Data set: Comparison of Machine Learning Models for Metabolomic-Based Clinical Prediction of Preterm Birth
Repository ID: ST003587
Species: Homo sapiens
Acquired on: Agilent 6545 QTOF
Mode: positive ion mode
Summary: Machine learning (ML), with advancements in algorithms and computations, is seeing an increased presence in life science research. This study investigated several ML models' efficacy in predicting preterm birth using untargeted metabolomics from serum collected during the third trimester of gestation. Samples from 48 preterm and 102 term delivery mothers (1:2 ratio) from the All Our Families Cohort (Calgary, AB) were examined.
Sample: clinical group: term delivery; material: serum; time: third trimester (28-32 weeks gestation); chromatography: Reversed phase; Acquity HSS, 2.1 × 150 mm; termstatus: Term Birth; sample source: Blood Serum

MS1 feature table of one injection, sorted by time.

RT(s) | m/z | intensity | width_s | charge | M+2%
181 | 147.031 | 1.1e3 | 145 | - | -
181 | 289.125 | 5.9e2 | 4 | - | -
182 | 173.078 | 7.6e2 | 5 | - | -
182 | 180.063 | 5.8e2 | 8 | - | -
182 | 90.976 | 5.7e2 | 83 | - | -
182 | 211.144 | 4.9e2 | 4 | - | -
182 | 287.109 | 3.9e2 | 7 | - | -
182 | 232.154 | 1.7e3 | 4 | - | -
182 | 231.120 | 1.2e3 | 3 | - | -
182 | 226.105 | 1.1e3 | 5 | - | -
182 | 305.119 | 5.0e2 | 5 | - | -
183 | 238.106 | 5.0e2 | 6 | - | -
183 | 91.007 | 3.1e2 | 3 | - | -
183 | 192.063 | 7.8e2 | 4 | - | -
183 | 257.149 | 4.5e2 | 5 | - | -
184 | 167.067 | 1.4e3 | 3 | - | -
184 | 214.917 | 3.9e2 | 16 | - | -
184 | 213.109 | 3.6e2 | 4 | - | -
184 | 254.099 | 3.5e2 | 3 | - | -
184 | 176.073 | 1.2e3 | 5 | - | -
184 | 106.004 | 3.8e2 | 28 | - | -
185 | 201.073 | 1.7e3 | 5 | - | -
185 | 229.068 | 1.7e3 | 3 | - | -
185 | 257.099 | 1.3e3 | 7 | - | -
185 | 183.073 | 7.9e2 | 3 | - | -
185 | 151.039 | 3.6e2 | 2 | - | -
185 | 215.089 | 5.6e2 | 4 | - | -
185 | 182.078 | 5.6e2 | 9 | - | -
185 | 195.063 | 4.2e2 | 3 | - | -
185 | 239.089 | 7.6e2 | 3 | - | -
185 | 376.232 | 4.7e2 | 3 | - | -
185 | 279.131 | 4.6e2 | 13 | - | -
186 | 144.102 | 4.7e2 | 5 | - | -
186 | 280.162 | 6.8e2 | 3 | - | -
186 | 169.097 | 3.9e2 | 2 | - | -
186 | 130.966 | 3.6e2 | 8 | - | -
187 | 259.115 | 5.1e2 | 5 | - | -
187 | 165.053 | 4.2e2 | 3 | - | -
187 | 110.060 | 3.8e2 | 4 | - | -
187 | 263.080 | 7.6e2 | 3 | - | -
